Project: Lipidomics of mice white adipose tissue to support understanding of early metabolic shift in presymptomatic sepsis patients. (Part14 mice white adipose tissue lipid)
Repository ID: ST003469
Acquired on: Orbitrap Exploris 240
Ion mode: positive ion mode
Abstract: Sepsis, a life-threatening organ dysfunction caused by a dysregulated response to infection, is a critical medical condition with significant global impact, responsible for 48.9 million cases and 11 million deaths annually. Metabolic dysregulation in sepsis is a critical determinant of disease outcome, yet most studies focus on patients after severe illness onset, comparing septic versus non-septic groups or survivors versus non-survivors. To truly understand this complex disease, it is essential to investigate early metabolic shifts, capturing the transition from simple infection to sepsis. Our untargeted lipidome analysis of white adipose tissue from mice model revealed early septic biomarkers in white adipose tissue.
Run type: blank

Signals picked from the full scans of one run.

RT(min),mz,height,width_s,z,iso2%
13.57,1229.310,9.7e4,3,-,-
13.57,459.362,7.7e4,85,-,-
13.57,491.309,7.3e4,14,-,-
13.57,309.227,6.1e4,3,-,-
13.58,590.551,1.4e5,10,-,-
13.58,883.517,1.3e5,3,-,-
13.58,1037.604,1.3e5,3,-,-
13.58,1056.617,9.9e4,5,-,-
13.58,644.494,9.8e4,7,-,-
13.58,571.432,8.9e4,20,-,-
13.58,796.581,8.4e4,5,-,-
13.58,1047.111,8.1e4,5,-,-
13.58,652.412,7.4e4,30,-,-
13.58,439.382,7.0e4,45,-,-
13.58,469.393,6.4e4,3,-,-
13.59,797.093,9.7e4,6,-,-
13.59,836.957,8.8e4,7,-,-
13.59,1275.941,8.4e4,3,-,-
13.59,754.656,8.1e4,65,-,-
13.59,565.855,7.6e4,47,-,-
13.59,557.348,7.0e4,80,-,-
13.59,820.601,6.0e4,3,-,-
13.59,534.283,5.6e4,6,-,-
13.60,982.258,2.2e5,4,1,76
13.60,712.609,1.7e5,5,1,-
13.60,717.564,1.2e5,5,-,-
13.60,941.704,1.1e5,16,-,-
13.60,1075.966,9.9e4,4,-,-
13.60,768.672,9.5e4,4,-,-
13.60,643.484,8.4e4,33,-,-
13.60,498.452,8.2e4,17,-,-
13.60,1207.295,8.1e4,5,-,-
13.60,453.344,7.4e4,10,-,-
13.60,469.295,7.3e4,21,-,-
13.60,464.431,7.1e4,19,-,-
13.60,719.538,7.1e4,9,-,-
13.60,1216.750,6.5e4,13,-,-
13.60,615.488,6.4e4,5,-,-
13.60,666.464,6.4e4,40,-,-
13.60,670.242,6.3e4,30,-,-
